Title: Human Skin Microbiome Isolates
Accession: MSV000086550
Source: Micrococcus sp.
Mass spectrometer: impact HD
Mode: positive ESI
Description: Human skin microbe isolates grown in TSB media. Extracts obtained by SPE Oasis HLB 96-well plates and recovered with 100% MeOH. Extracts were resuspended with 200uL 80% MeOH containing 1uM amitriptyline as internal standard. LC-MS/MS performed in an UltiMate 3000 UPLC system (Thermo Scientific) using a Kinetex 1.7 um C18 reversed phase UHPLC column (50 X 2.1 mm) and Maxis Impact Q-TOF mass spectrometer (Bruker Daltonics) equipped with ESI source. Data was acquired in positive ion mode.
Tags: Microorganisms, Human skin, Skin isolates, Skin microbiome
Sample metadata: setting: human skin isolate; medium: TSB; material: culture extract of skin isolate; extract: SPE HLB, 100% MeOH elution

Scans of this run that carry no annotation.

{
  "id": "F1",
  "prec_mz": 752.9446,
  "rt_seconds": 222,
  "mass_to_charge": [70.0316,86.0658,120.0547,126.0286,183.1293,189.0680,197.1103,211.1271,229.1385,244.1147,263.1259,264.1284,296.1853,308.1860,360.1833,361.1872,362.1883,459.2554,555.2651,555.7666,638.3507,751.4374],
  "relInt": [0.05,0.04,0.03,0.03,0.05,0.09,0.03,0.04,0.04,0.03,0.35,0.06,0.03,0.03,1.00,0.26,0.03,0.03,0.07,0.04,0.03,0.06]
}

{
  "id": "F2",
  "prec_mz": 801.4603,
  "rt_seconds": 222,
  "mass_to_charge": [70.0318,169.1127,183.1296,189.0676,197.1104,211.1273,263.1262,310.2025,338.1259,339.1289,342.2296,343.2316,409.2025,410.2053,437.1982,438.2009,550.2854,551.2888,607.3062,681.4200,681.9226,799.4872],
  "relInt": [0.09,0.70,0.32,0.14,0.16,0.33,0.08,0.09,0.45,0.08,0.76,0.13,0.51,0.12,1.00,0.22,0.39,0.11,0.14,0.15,0.12,0.11]
}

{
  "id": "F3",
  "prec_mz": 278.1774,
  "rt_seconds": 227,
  "mass_to_charge": [91.0242,105.0416,115.0272,117.0433,129.0447,141.0457,155.0630,178.0575,179.0648,191.0665,192.0723,193.0822,203.0675,204.0745,205.0831,217.0841,218.0920,219.0956,233.1167,234.1196,251.0666,278.1775],
  "relInt": [0.42,0.57,0.12,0.65,0.23,0.09,0.38,0.29,0.35,1.00,0.23,0.16,0.29,0.31,0.53,0.12,0.69,0.10,0.80,0.11,0.14,0.39]
}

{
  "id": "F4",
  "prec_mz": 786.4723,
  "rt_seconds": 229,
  "mass_to_charge": [70.0318,86.0658,183.1297,189.0686,211.1270,231.1547,263.1249,280.1527,324.2180,360.1829,393.2425,421.2395,441.3012,442.3048,478.2633,552.3209,566.3166,566.8198,614.8452,615.3467,671.3875,671.8882],
  "relInt": [0.18,0.41,0.53,0.17,0.58,1.00,0.14,0.24,0.27,0.18,0.47,0.33,0.71,0.18,0.37,0.21,0.28,0.18,0.29,0.22,0.20,0.17]
}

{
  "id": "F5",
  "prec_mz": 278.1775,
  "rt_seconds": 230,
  "mass_to_charge": [91.0240,105.0417,115.0272,117.0432,129.0444,155.0628,178.0573,179.0652,191.0664,192.0726,193.0812,203.0672,204.0751,205.0829,217.0842,218.0919,219.0956,233.0554,233.1163,234.1199,251.0665,278.1777],
  "relInt": [0.51,0.63,0.15,0.71,0.26,0.41,0.29,0.37,1.00,0.25,0.17,0.30,0.34,0.58,0.14,0.67,0.12,0.13,0.71,0.11,0.43,0.34]
}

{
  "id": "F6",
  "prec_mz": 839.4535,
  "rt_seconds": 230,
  "mass_to_charge": [169.1124,227.0865,263.1280,296.1855,310.1299,340.1774,342.1725,381.2062,409.2021,410.2051,455.2605,480.2774,481.2805,489.2345,490.2377,508.2734,509.2769,583.3228,584.3258,607.3445,608.3478,809.4232],
  "relInt": [0.17,0.19,0.12,0.07,0.15,0.11,0.07,0.27,0.74,0.18,0.11,0.21,0.06,0.30,0.07,1.00,0.29,0.47,0.17,0.45,0.17,0.12]
}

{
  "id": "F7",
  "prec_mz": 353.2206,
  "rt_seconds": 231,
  "mass_to_charge": [70.0313,167.0383,174.1055,182.1056,183.0342,185.0536,195.0792,211.0334,213.0481,229.0446,230.0459,235.1133,238.0791,239.0300,251.1206,257.0451,269.0957,333.1906,335.2088,351.1728,351.2054,353.2205],
  "relInt": [0.02,0.04,0.02,0.02,0.02,0.04,0.02,0.04,0.03,0.08,0.02,0.02,0.03,0.02,0.02,0.05,0.02,0.02,0.03,0.07,0.29,1.00]
}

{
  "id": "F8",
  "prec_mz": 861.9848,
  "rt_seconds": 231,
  "mass_to_charge": [70.0320,86.0651,169.1136,183.1297,189.0671,211.1268,229.1378,231.1547,263.1263,355.1041,381.2058,409.2038,437.1959,454.1813,508.2750,727.8623,858.4260,858.9291,859.4296,859.9304,860.4349,861.9834],
  "relInt": [0.04,0.05,0.09,0.06,0.10,0.07,0.07,0.06,0.06,0.06,0.07,0.14,0.07,0.05,0.08,0.04,0.41,0.57,0.39,0.17,0.09,1.00]
}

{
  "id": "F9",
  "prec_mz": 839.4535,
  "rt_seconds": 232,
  "mass_to_charge": [169.1123,189.0680,227.0866,263.1273,310.1282,340.1773,342.1724,381.2063,382.2098,409.2021,410.2056,455.2599,480.2771,489.2339,490.2387,508.2735,509.2763,583.3240,584.3237,607.3446,608.3448,809.4229],
  "relInt": [0.23,0.09,0.26,0.18,0.17,0.14,0.10,0.36,0.08,0.90,0.17,0.16,0.25,0.29,0.08,1.00,0.31,0.48,0.19,0.42,0.15,0.11]
}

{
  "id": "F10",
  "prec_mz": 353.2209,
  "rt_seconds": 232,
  "mass_to_charge": [70.0339,120.0548,129.0791,138.0642,143.0624,158.0711,160.0917,167.0391,179.1007,185.0510,193.1170,195.0415,195.0758,209.0942,211.0312,211.0546,213.0536,228.0626,229.0464,335.2138,351.2039,353.2211],
  "relInt": [0.05,0.06,0.03,0.03,0.04,0.03,0.03,0.04,0.03,0.04,0.03,0.04,0.03,0.04,0.04,0.03,0.03,0.04,0.05,0.04,0.32,1.00]
}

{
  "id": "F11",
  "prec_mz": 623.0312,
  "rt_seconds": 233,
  "mass_to_charge": [86.0652,171.0552,189.0676,229.1379,289.9317,290.9154,326.1977,329.9476,331.9439,351.9514,353.9464,393.9638,413.9714,415.9663,455.9828,457.9797,475.9904,477.9856,540.0041,541.0074,558.0151,623.0319],
  "relInt": [0.04,0.04,0.25,0.06,0.06,0.04,0.04,0.04,0.11,0.07,0.04,0.20,0.14,0.12,0.19,0.06,0.20,0.34,0.90,0.09,0.29,1.00]
}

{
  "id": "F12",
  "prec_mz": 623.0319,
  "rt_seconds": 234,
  "mass_to_charge": [189.0673,289.9304,331.9444,351.9517,353.9466,393.9643,413.9707,415.9665,455.9818,457.9782,475.9893,477.9847,540.0037,541.0056,558.0150,623.0315],
  "relInt": [0.18,0.05,0.11,0.07,0.05,0.16,0.13,0.11,0.16,0.05,0.17,0.31,0.92,0.09,0.28,1.00]
}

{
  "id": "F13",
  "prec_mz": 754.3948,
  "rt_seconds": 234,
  "mass_to_charge": [70.0320,86.0658,183.1297,189.0671,211.1253,229.1391,244.1148,263.1263,360.1843,366.1378,379.1367,397.1473,414.1505,512.2635,566.2729,594.2709,595.2761,596.2738,736.3822,737.3818,752.4040,754.3945],
  "relInt": [0.02,0.03,0.03,0.04,0.02,0.03,0.02,0.04,0.06,0.02,0.02,0.06,0.04,0.08,0.02,0.07,0.02,0.02,0.06,0.02,0.08,1.00]
}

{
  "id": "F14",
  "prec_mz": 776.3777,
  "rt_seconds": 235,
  "mass_to_charge": [86.0651,120.0537,169.1127,183.1301,189.0675,221.0755,229.1390,244.1137,245.1155,263.1258,321.0407,334.1981,336.1800,337.1865,364.2003,417.1378,419.1531,431.2258,435.1499,634.2645,774.3822,776.3766],
  "relInt": [0.01,0.01,0.01,0.01,0.04,0.01,0.01,0.08,0.01,0.01,0.01,0.01,0.01,0.01,0.01,0.02,0.01,0.01,0.02,0.02,0.06,1.00]
}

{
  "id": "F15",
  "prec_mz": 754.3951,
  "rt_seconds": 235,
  "mass_to_charge": [70.0319,86.0652,120.0550,171.0562,183.1291,189.0677,211.1248,229.1391,263.1264,360.1824,366.1371,397.1489,413.1673,414.1534,512.2615,594.2679,595.2706,596.2758,736.3833,737.3852,752.4006,754.3942],
  "relInt": [0.03,0.03,0.03,0.03,0.03,0.07,0.03,0.04,0.06,0.09,0.03,0.07,0.02,0.04,0.07,0.08,0.03,0.03,0.06,0.03,0.10,1.00]
}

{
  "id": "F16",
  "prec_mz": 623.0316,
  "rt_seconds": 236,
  "mass_to_charge": [189.0677,255.0988,283.0947,289.9324,331.9449,351.9507,353.9464,373.9556,393.9642,413.9708,415.9669,455.9830,457.9784,475.9904,477.9860,540.0039,541.0071,558.0154,623.0320],
  "relInt": [0.14,0.06,0.04,0.05,0.09,0.07,0.04,0.04,0.18,0.12,0.12,0.19,0.05,0.19,0.34,0.92,0.09,0.32,1.00]
}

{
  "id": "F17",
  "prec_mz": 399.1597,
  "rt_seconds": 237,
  "mass_to_charge": [84.0494,167.0389,168.0420,181.0563,185.0514,186.0541,188.1262,195.0363,196.0412,213.0492,214.0511,248.1035,249.1060,266.1154,267.1187,268.1219,294.1119],
  "relInt": [0.01,0.10,0.01,0.01,0.29,0.04,0.01,0.06,0.01,0.21,0.03,0.14,0.02,1.00,0.18,0.01,0.02]
}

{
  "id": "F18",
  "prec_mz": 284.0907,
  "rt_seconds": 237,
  "mass_to_charge": [107.0209,120.0550,140.0245,167.0393,168.0413,181.0577,185.0514,186.0555,195.0368,213.0482,214.0519,227.0402,238.0823,239.0844,284.0901],
  "relInt": [0.03,0.03,0.08,0.86,0.11,0.02,1.00,0.11,0.07,0.21,0.04,0.01,0.30,0.02,0.02]
}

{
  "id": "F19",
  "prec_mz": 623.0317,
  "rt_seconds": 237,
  "mass_to_charge": [86.0296,86.0658,171.0557,189.0677,211.1634,289.9308,318.1342,331.9446,341.2099,351.9527,393.9640,413.9713,415.9672,455.9834,457.9790,475.9905,477.9857,478.9847,540.0045,541.0058,558.0153,623.0312],
  "relInt": [0.06,0.05,0.06,0.56,0.04,0.06,0.06,0.10,0.05,0.08,0.19,0.13,0.12,0.19,0.05,0.21,0.35,0.05,1.00,0.11,0.32,1.00]
}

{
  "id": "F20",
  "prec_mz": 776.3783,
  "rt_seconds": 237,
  "mass_to_charge": [70.0315,86.0298,86.0653,120.0541,127.0593,129.0765,155.0580,171.0543,183.1304,189.0682,207.0960,211.1260,226.1032,227.0852,229.1392,244.1141,263.1249,264.1276,284.1149,360.1890,774.3837,776.3779],
  "relInt": [0.07,0.04,0.10,0.13,0.05,0.06,0.07,0.07,0.08,0.17,0.04,0.06,0.05,0.04,0.12,0.06,0.12,0.04,0.04,0.05,0.09,1.00]
}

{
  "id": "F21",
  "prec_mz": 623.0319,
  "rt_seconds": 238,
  "mass_to_charge": [86.0290,171.0564,183.1295,189.0677,211.1268,273.1211,289.9311,301.1187,318.1351,331.9449,351.9508,393.9633,413.9714,415.9667,455.9836,457.9796,475.9902,477.9851,540.0040,541.0066,558.0146,623.0319],
  "relInt": [0.08,0.07,0.11,0.52,0.09,0.12,0.06,0.10,0.07,0.10,0.07,0.19,0.13,0.11,0.18,0.06,0.20,0.35,0.96,0.09,0.30,1.00]
}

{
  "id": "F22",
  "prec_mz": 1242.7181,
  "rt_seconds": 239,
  "mass_to_charge": [318.1353,341.2091,426.3005,431.2250,454.3009,488.2472,573.3398,574.3445,601.3344,602.3392,771.4441,772.4484,789.4183,790.4220,884.5254,885.5333,941.5498,1026.6504,1054.6389,1055.6407,1056.6498,1242.7189],
  "relInt": [0.07,0.09,0.08,0.07,0.05,0.10,0.14,0.07,0.34,0.10,0.09,0.07,0.42,0.14,0.10,0.06,0.07,0.05,0.25,0.12,0.06,1.00]
}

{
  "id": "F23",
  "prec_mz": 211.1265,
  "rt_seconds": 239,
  "mass_to_charge": [70.0314,86.0650,91.0245,98.0305,114.0642,115.0246,127.0623,138.1041,139.1076,140.0268,154.0511,166.0482,167.0389,168.0435,169.0550,170.0578,183.1289,185.0516,192.0490,193.0570,194.0602,211.1258],
  "relInt": [0.17,0.04,0.04,0.26,0.11,0.04,0.05,0.25,0.04,0.04,0.25,0.04,0.13,0.07,0.92,0.08,0.13,0.13,0.06,1.00,0.08,0.30]
}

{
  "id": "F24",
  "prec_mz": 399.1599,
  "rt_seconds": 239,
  "mass_to_charge": [70.0318,110.0435,120.0557,130.0412,130.9782,144.0534,146.0385,166.0727,167.0379,171.0405,185.0513,195.0360,207.0982,209.0594,213.0493,248.1069,249.1062,266.1139,267.1194,325.1301,397.1708,397.2275],
  "relInt": [0.10,0.06,0.13,0.05,0.07,0.05,0.05,0.05,0.10,0.04,0.41,0.09,0.05,0.05,0.22,0.09,0.05,1.00,0.19,0.06,0.07,0.06]
}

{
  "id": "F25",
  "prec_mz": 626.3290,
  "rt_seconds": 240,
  "mass_to_charge": [70.0318,116.0440,183.1295,184.1321,188.0261,189.0672,206.0382,211.1265,212.1298,229.1383,273.1218,274.1248,301.1181,302.1222,326.1972,398.1760,399.1791,478.9870,541.0060,622.0318,623.0320,624.0338],
  "relInt": [0.09,0.12,0.54,0.07,0.11,0.04,0.19,0.42,0.05,0.07,0.75,0.11,0.46,0.08,0.12,0.15,0.04,0.04,0.12,0.05,1.00,0.22]
}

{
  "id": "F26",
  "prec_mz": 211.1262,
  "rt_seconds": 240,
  "mass_to_charge": [70.0323,86.0661,98.0303,114.0637,115.0272,138.1028,140.0258,153.0436,154.0505,155.0558,155.1325,166.1010,167.0392,168.0440,169.0550,170.0591,183.1290,185.0504,192.0469,193.0573,194.0594,211.1269],
  "relInt": [0.19,0.08,0.25,0.09,0.08,0.28,0.05,0.07,0.27,0.05,0.04,0.06,0.22,0.09,0.95,0.18,0.15,0.13,0.06,1.00,0.11,0.24]
}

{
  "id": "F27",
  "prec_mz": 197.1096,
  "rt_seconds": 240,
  "mass_to_charge": [68.9626,70.0317,72.0472,91.0250,95.0579,98.0302,100.0460,105.0393,107.0308,108.0401,112.9984,124.0858,126.0050,127.0113,133.0761,140.0235,141.1160,149.0834,153.0431,154.0513,155.0541,169.1130],
  "relInt": [0.08,0.36,0.16,0.07,0.07,0.49,0.12,0.07,0.12,0.14,0.07,0.50,0.24,0.10,0.06,0.09,0.11,0.07,0.25,1.00,0.06,0.34]
}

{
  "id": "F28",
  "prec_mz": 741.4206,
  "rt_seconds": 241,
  "mass_to_charge": [86.0652,183.1305,211.1272,227.1016,228.1052,231.1545,255.0987,256.1010,283.0954,284.0982,285.1029,380.1528,381.1556,382.1576,441.3014,465.2459,466.2476,493.2397,494.2422,606.3257,607.3334,741.4164],
  "relInt": [0.03,0.03,0.03,0.10,0.02,0.05,0.49,0.09,1.00,0.17,0.02,0.95,0.23,0.04,0.02,0.09,0.03,0.25,0.08,0.04,0.02,0.02]
}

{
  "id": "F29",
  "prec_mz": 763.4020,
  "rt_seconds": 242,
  "mass_to_charge": [70.0315,129.0775,169.1127,171.0559,189.0683,229.1373,244.1140,263.1260,283.0945,364.2133,463.2855,464.2887,533.2370,618.3271,646.3209,647.3204,664.3332,665.3362,745.3917,746.3909,761.4390,763.4025],
  "relInt": [0.02,0.02,0.02,0.03,0.07,0.02,0.07,0.02,0.02,0.03,0.20,0.05,0.02,0.03,0.07,0.03,0.12,0.05,0.12,0.04,0.11,1.00]
}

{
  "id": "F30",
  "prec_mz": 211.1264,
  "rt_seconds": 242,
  "mass_to_charge": [70.0315,86.0657,98.0309,111.9986,114.0632,115.0300,126.0514,135.0676,138.1027,140.0254,153.0445,154.0510,155.1314,166.0422,167.0389,168.0444,169.0550,183.1290,185.0507,192.0471,193.0571,211.1265],
  "relInt": [0.36,0.16,0.33,0.07,0.11,0.10,0.06,0.09,0.33,0.09,0.11,0.57,0.07,0.06,0.32,0.10,1.00,0.16,0.09,0.06,0.93,0.47]
}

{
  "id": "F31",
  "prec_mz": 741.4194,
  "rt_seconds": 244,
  "mass_to_charge": [70.0316,86.0666,115.0601,120.0533,129.0763,155.0585,183.1285,189.0678,211.1266,227.0958,229.1389,236.1238,255.0996,263.1244,273.1209,283.0955,284.0990,301.1174,360.1866,380.1529,381.1572,493.2392],
  "relInt": [0.25,0.22,0.19,0.18,0.33,0.31,0.36,0.31,0.37,0.18,0.83,0.25,0.57,0.43,0.20,1.00,0.24,0.39,0.29,0.89,0.27,0.33]
}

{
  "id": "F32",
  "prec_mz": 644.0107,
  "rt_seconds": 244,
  "mass_to_charge": [70.0316,86.0649,120.0545,127.0611,129.0772,143.0956,155.0600,171.0562,183.1287,207.0826,226.1406,255.0974,263.1263,275.1054,283.0962,284.0985,287.1733,303.1013,315.1668,344.1667,372.1619,644.0109],
  "relInt": [0.27,0.40,0.23,0.29,0.20,0.21,0.25,0.21,0.24,0.20,0.16,0.26,0.25,0.25,0.75,0.22,0.22,1.00,0.23,0.85,0.42,0.34]
}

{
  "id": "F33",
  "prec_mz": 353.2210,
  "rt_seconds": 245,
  "mass_to_charge": [72.0465,91.0240,98.0310,117.0311,120.0562,130.9752,140.0104,160.0904,181.0797,193.0788,194.0808,203.0907,207.0948,208.0938,209.0965,254.1036,255.1056,259.1570,310.2641,335.2083,351.2049,353.2207],
  "relInt": [0.04,0.04,0.03,0.03,0.04,0.05,0.04,0.05,0.03,0.30,0.03,0.03,0.03,0.35,0.05,0.34,0.05,0.08,0.03,0.07,0.24,1.00]
}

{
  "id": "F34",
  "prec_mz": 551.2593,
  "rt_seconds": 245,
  "mass_to_charge": [70.0319,129.0755,147.0530,167.0380,183.1300,185.0518,195.0375,211.1266,213.0498,229.1373,244.1143,245.1158,264.0981,280.1316,281.1350,282.1375,296.0904,308.1272,309.1304,548.3615,549.2985,549.3699],
  "relInt": [0.02,0.01,0.06,0.02,0.02,0.07,0.02,0.02,0.05,0.04,0.11,0.02,0.03,1.00,0.20,0.02,0.02,0.33,0.07,0.03,0.02,0.09]
}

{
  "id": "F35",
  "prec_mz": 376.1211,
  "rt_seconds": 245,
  "mass_to_charge": [119.0219,120.0531,140.0237,167.0390,168.0409,169.0550,181.0561,185.0513,186.0537,194.0523,195.0366,199.0692,213.0484,214.0517,223.0580,224.0641,227.0635,312.1021,313.1015,330.1139,331.1165,376.1218],
  "relInt": [0.02,0.02,0.04,0.51,0.08,0.03,0.05,1.00,0.14,0.03,0.08,0.13,0.38,0.06,0.07,0.08,0.03,0.10,0.03,0.64,0.12,0.04]
}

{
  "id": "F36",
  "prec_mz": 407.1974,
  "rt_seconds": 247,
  "mass_to_charge": [120.0538,156.0142,170.0357,244.0285,263.0676,281.0779,293.0869,308.1103,333.1585,350.1241,351.1322,352.1363,353.1396,405.2187,405.2568,407.1971],
  "relInt": [0.01,0.01,0.01,0.01,0.01,0.01,0.01,0.01,0.01,0.01,0.15,0.04,0.01,0.01,0.01,1.00]
}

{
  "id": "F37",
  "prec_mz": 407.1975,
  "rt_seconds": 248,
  "mass_to_charge": [86.0653,113.0315,120.0562,136.0515,170.0333,171.0412,197.1135,202.0291,211.1252,244.0305,245.0304,249.0475,263.0678,293.0834,308.1129,322.1305,350.1241,351.1320,352.1360,405.2148,405.2536,407.1976],
  "relInt": [0.01,0.01,0.01,0.01,0.01,0.01,0.01,0.01,0.01,0.01,0.01,0.01,0.02,0.01,0.01,0.01,0.02,0.13,0.03,0.01,0.02,1.00]
}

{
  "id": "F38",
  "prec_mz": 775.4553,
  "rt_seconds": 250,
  "mass_to_charge": [70.0326,86.0648,120.0542,127.0615,129.0763,155.0577,171.0550,189.0715,229.1385,244.1129,263.1262,280.1316,286.1286,305.1535,308.1266,314.1186,342.1147,423.3244,488.2839,528.1794,773.4610,775.4543],
  "relInt": [0.01,0.01,0.01,0.01,0.01,0.01,0.02,0.01,0.02,0.01,0.02,0.01,0.01,0.02,0.02,0.03,0.03,0.01,0.01,0.01,0.02,1.00]
}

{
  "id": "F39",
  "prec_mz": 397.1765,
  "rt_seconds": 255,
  "mass_to_charge": [117.0469,120.0543,130.9750,148.9901,158.0721,171.0427,176.9866,203.0773,209.1013,211.0446,241.1207,247.0712,266.1163,311.1306,371.2019,395.2310,397.1766],
  "relInt": [0.05,0.10,0.09,0.05,0.10,0.10,0.07,0.07,0.06,0.05,0.06,0.07,0.09,0.07,0.05,0.13,1.00]
}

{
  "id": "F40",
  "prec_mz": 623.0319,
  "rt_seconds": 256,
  "mass_to_charge": [269.9227,287.9353,289.9315,290.9158,291.9273,331.9435,333.9396,351.9507,353.9464,373.9569,393.9635,413.9707,415.9661,455.9831,457.9788,475.9889,477.9847,540.0034,541.0052,558.0141,623.0314],
  "relInt": [0.06,0.05,0.06,0.06,0.04,0.14,0.04,0.09,0.05,0.04,0.23,0.15,0.14,0.19,0.05,0.23,0.39,0.98,0.10,0.31,1.00]
}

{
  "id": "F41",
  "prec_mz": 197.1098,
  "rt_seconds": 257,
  "mass_to_charge": [70.0313,72.0475,82.0322,92.9902,98.0311,99.0354,124.0863,125.0434,125.0912,126.0535,127.0619,130.0385,137.0436,141.1149,149.0845,153.0429,154.0506,155.0560,169.1115,180.0839,195.0970,197.1086],
  "relInt": [0.49,0.12,0.07,0.07,0.47,0.06,0.43,0.06,0.06,0.06,0.07,0.05,0.06,0.15,0.09,0.19,1.00,0.13,0.34,0.08,0.09,0.38]
}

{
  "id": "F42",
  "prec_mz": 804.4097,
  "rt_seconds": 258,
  "mass_to_charge": [263.1254,334.2014,336.1800,364.2010,445.1693,447.1853,463.1832,662.2955,802.4131,804.4079],
  "relInt": [0.01,0.01,0.01,0.01,0.01,0.01,0.02,0.01,0.08,1.00]
}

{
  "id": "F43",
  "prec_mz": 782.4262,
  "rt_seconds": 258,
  "mass_to_charge": [70.0303,120.0553,129.0777,171.0548,227.0877,229.1371,263.1245,299.0587,379.1353,391.2018,397.1489,414.1483,425.2051,540.2939,541.2982,622.2996,623.3131,640.3281,764.4084,765.4126,780.4357,782.4265],
  "relInt": [0.03,0.06,0.03,0.04,0.02,0.03,0.05,0.03,0.03,0.04,0.07,0.05,0.03,0.08,0.03,0.04,0.03,0.03,0.06,0.03,0.10,1.00]
}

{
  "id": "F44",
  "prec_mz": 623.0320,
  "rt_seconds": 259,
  "mass_to_charge": [269.9231,289.9311,290.9139,309.9407,329.9485,331.9436,333.9403,351.9511,353.9467,373.9566,393.9641,395.9614,413.9712,415.9658,455.9824,457.9791,475.9893,477.9854,540.0041,541.0061,558.0150,623.0315],
  "relInt": [0.04,0.07,0.04,0.04,0.05,0.14,0.05,0.09,0.05,0.04,0.23,0.04,0.18,0.14,0.20,0.07,0.27,0.38,0.97,0.11,0.34,1.00]
}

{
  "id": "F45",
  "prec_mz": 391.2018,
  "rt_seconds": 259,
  "mass_to_charge": [84.0485,102.0609,130.9763,136.0511,148.9891,161.1088,171.0411,177.1070,201.1026,209.0457,210.0479,211.0316,223.0315,227.0327,270.2284,285.0766,315.1048,373.1720,374.1120,374.1815,389.2126,391.2020],
  "relInt": [0.04,0.05,0.03,0.04,0.03,0.06,0.04,0.06,0.04,0.12,0.04,0.04,0.03,0.03,0.05,0.03,0.04,0.19,0.03,0.07,1.00,0.85]
}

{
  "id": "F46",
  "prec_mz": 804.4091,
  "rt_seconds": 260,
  "mass_to_charge": [70.0317,86.0657,120.0539,155.0563,171.0578,183.1285,189.0665,199.0905,211.1265,226.1372,229.1410,263.1252,331.0212,334.1975,336.1834,445.1760,447.1841,463.1830,662.2927,801.4815,802.4135,804.4082],
  "relInt": [0.02,0.02,0.02,0.01,0.02,0.01,0.01,0.02,0.01,0.01,0.01,0.04,0.01,0.01,0.02,0.02,0.01,0.02,0.01,0.01,0.07,1.00]
}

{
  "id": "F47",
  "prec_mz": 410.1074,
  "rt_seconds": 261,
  "mass_to_charge": [70.0308,129.0766,156.0208,181.0491,249.0514,319.0976,336.1025,337.0918,346.0898,347.0946,348.1005,363.0876,364.0992,365.1032,366.1108,374.0838,375.0882,376.0909,392.0963,393.0996,407.1907,410.1087],
  "relInt": [0.02,0.02,0.03,0.03,0.02,0.03,0.07,0.03,0.06,0.02,0.03,0.03,0.54,0.14,0.02,1.00,0.35,0.05,0.32,0.13,0.02,0.10]
}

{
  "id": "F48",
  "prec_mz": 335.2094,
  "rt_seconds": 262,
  "mass_to_charge": [91.0240,95.0581,118.0391,129.0780,130.9780,132.0568,145.0772,148.9877,174.1064,176.0899,220.1169,221.1208,256.2510,264.0899,277.1645,317.1962,318.1970,333.1570,333.1936,335.2095],
  "relInt": [0.03,0.03,0.03,0.03,0.05,0.03,0.04,0.03,0.17,0.02,0.22,0.07,0.04,0.02,0.03,0.09,0.03,0.09,0.12,1.00]
}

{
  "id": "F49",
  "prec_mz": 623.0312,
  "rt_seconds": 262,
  "mass_to_charge": [125.9655,269.9234,289.9310,290.9144,291.9264,331.9453,351.9507,373.9545,393.9633,413.9702,415.9671,455.9827,457.9787,475.9900,477.9856,478.9779,540.0038,541.0068,558.0153,623.0319],
  "relInt": [0.04,0.05,0.07,0.05,0.04,0.11,0.09,0.04,0.23,0.13,0.12,0.18,0.05,0.22,0.35,0.04,0.96,0.09,0.33,1.00]
}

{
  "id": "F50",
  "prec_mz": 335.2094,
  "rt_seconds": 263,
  "mass_to_charge": [81.0381,91.0229,95.0569,105.0416,120.0534,123.0203,130.9756,136.0528,145.0798,148.9854,165.0357,171.0796,174.1053,175.1069,193.0671,220.1173,221.1197,277.1583,317.1953,333.1548,333.1922,335.2086],
  "relInt": [0.07,0.13,0.08,0.07,0.07,0.07,0.24,0.23,0.07,0.06,0.12,0.06,0.30,0.07,0.05,0.46,0.12,0.06,0.08,0.06,0.25,1.00]
}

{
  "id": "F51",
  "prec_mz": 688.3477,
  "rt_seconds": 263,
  "mass_to_charge": [70.0318,116.0430,155.0596,183.1297,184.1332,197.1099,211.1265,212.1314,226.1401,229.1385,263.1247,268.0583,326.1977,327.1997,335.1411,336.1430,363.1372,364.1403,377.2119,460.1923,461.1972,573.2809],
  "relInt": [0.06,0.10,0.03,0.62,0.06,0.03,0.57,0.09,0.03,0.13,0.10,0.24,0.19,0.05,1.00,0.23,0.61,0.15,0.08,0.12,0.07,0.04]
}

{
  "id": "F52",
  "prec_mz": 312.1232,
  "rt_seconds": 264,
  "mass_to_charge": [95.0561,140.0248,167.0393,168.0419,181.0552,185.0515,186.0545,187.0043,194.0518,195.0367,196.0352,213.0485,214.0535,248.1042,249.1059,266.1151,267.1194,280.0268,295.0492,296.0512,298.0338,312.1224],
  "relInt": [0.01,0.05,0.53,0.08,0.04,1.00,0.10,0.01,0.02,0.08,0.01,0.26,0.03,0.17,0.03,0.51,0.06,0.02,0.08,0.02,0.03,0.02]
}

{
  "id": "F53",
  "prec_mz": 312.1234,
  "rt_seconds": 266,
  "mass_to_charge": [107.0571,140.0265,167.0009,167.0388,168.0409,181.0536,182.0573,185.0516,186.0547,194.0542,195.0375,213.0486,214.0526,221.0883,248.1035,249.1061,266.1153,267.1162,280.0236,295.0470,296.0536,298.0342],
  "relInt": [0.02,0.06,0.03,0.62,0.08,0.05,0.02,1.00,0.16,0.03,0.09,0.27,0.03,0.02,0.17,0.03,0.49,0.05,0.02,0.11,0.03,0.04]
}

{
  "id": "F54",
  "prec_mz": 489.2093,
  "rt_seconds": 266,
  "mass_to_charge": [86.0661,136.0517,167.0393,185.0510,186.0553,195.0364,213.0481,214.0522,223.0566,224.0667,280.1323,280.1770,281.1339,312.0997,313.1029,330.1133,331.1170,332.1199,358.1091,359.1191,487.2625,487.3058],
  "relInt": [0.02,0.02,0.06,0.20,0.02,0.03,0.15,0.03,0.03,0.05,0.22,0.03,0.05,0.05,0.02,1.00,0.22,0.04,0.07,0.03,0.03,0.06]
}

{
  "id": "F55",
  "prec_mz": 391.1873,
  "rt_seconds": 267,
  "mass_to_charge": [154.9934,170.9921,179.0333,181.0486,195.0282,195.0652,211.0614,212.0642,227.0581,303.0932,318.1179,319.1217,335.1220,336.1251,359.1591,360.1628,361.1581,374.1834,375.1869,376.1836,389.2144,391.1867],
  "relInt": [0.04,0.02,0.02,0.03,0.02,0.02,0.24,0.03,0.06,0.03,0.08,0.02,0.16,0.04,0.34,0.09,0.02,0.69,0.20,0.03,0.03,1.00]
}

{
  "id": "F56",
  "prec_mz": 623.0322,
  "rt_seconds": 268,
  "mass_to_charge": [289.9303,290.9150,329.9493,331.9436,351.9520,393.9637,395.9603,413.1693,413.9704,415.9663,455.9826,457.9763,475.9899,477.9849,478.9843,540.0035,541.0058,558.0152,621.4178,623.0314],
  "relInt": [0.06,0.04,0.04,0.10,0.07,0.18,0.04,0.07,0.13,0.12,0.17,0.05,0.19,0.34,0.04,0.91,0.08,0.31,0.13,1.00]
}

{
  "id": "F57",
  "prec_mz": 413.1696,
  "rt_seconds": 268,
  "mass_to_charge": [98.9551,119.0571,129.0788,130.9752,154.9881,167.0390,171.0419,185.0507,186.0533,195.0367,213.0488,214.0512,248.1017,249.1067,259.0990,266.1155,267.1165,294.1098,319.1447,391.1913,398.0624,413.1698],
  "relInt": [0.07,0.03,0.04,0.04,0.11,0.10,0.05,0.20,0.03,0.07,0.18,0.04,0.16,0.05,0.03,1.00,0.15,0.05,0.07,0.09,0.09,0.91]
}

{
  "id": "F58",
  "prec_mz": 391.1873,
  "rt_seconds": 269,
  "mass_to_charge": [126.9961,154.9936,170.9897,181.0480,195.0284,195.0648,210.0544,211.0611,212.0651,227.0572,303.0943,318.1180,319.1218,335.1216,336.1261,359.1589,360.1621,361.1583,374.1834,375.1865,376.1832,391.1870],
  "relInt": [0.03,0.05,0.02,0.02,0.03,0.03,0.02,0.30,0.05,0.08,0.04,0.12,0.02,0.21,0.05,0.44,0.11,0.03,0.85,0.24,0.06,1.00]
}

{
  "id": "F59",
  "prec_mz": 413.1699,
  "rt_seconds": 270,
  "mass_to_charge": [70.0315,98.9543,130.9769,143.0581,148.9886,154.9860,171.0387,185.0522,195.0358,213.0500,248.1018,249.0892,266.1145,267.1183,268.1301,319.1458,370.0587,374.0875,391.1880,398.0630,411.2547,413.1691],
  "relInt": [0.06,0.09,0.06,0.03,0.03,0.11,0.04,0.20,0.06,0.17,0.08,0.04,1.00,0.26,0.03,0.06,0.04,0.05,0.09,0.04,0.04,0.94]
}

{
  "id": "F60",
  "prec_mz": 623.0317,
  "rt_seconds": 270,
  "mass_to_charge": [269.9237,289.9305,331.9446,351.9508,373.9577,393.9630,413.1703,413.9706,415.9653,455.9825,457.9785,475.9901,477.9853,540.0033,541.0074,558.0153,621.4135,623.0311],
  "relInt": [0.04,0.07,0.10,0.08,0.04,0.21,0.04,0.12,0.11,0.19,0.06,0.19,0.37,0.91,0.09,0.32,0.04,1.00]
}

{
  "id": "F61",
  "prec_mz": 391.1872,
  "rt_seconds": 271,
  "mass_to_charge": [154.9940,167.0314,181.0480,195.0287,195.0636,209.0470,211.0612,212.0644,227.0578,303.0941,318.1171,319.1252,335.1210,336.1276,359.1592,360.1635,361.1606,374.1833,375.1871,376.1829,389.2124,391.1872],
  "relInt": [0.05,0.03,0.04,0.03,0.03,0.03,0.31,0.05,0.07,0.04,0.11,0.03,0.22,0.05,0.50,0.15,0.03,0.96,0.29,0.08,0.04,1.00]
}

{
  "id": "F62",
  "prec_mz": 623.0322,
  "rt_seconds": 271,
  "mass_to_charge": [289.9313,290.9145,331.9426,351.9516,393.9639,413.9709,415.9662,455.9819,457.9792,475.9897,477.9845,540.0034,541.0081,558.0147,623.0312],
  "relInt": [0.05,0.04,0.12,0.07,0.22,0.13,0.13,0.18,0.07,0.22,0.34,0.95,0.09,0.28,1.00]
}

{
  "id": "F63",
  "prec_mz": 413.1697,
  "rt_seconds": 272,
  "mass_to_charge": [91.0229,98.9529,107.0588,117.0444,119.0595,120.0616,129.0792,130.9786,133.0402,135.0558,148.9902,154.9891,167.0030,171.0359,199.0468,200.0533,205.0194,213.0462,266.1143,267.1230,398.0594,411.1976],
  "relInt": [0.05,0.07,0.10,0.08,1.00,0.04,0.06,0.06,0.05,0.23,0.05,0.06,0.04,0.05,0.04,0.04,0.05,0.06,0.09,0.04,0.05,0.05]
}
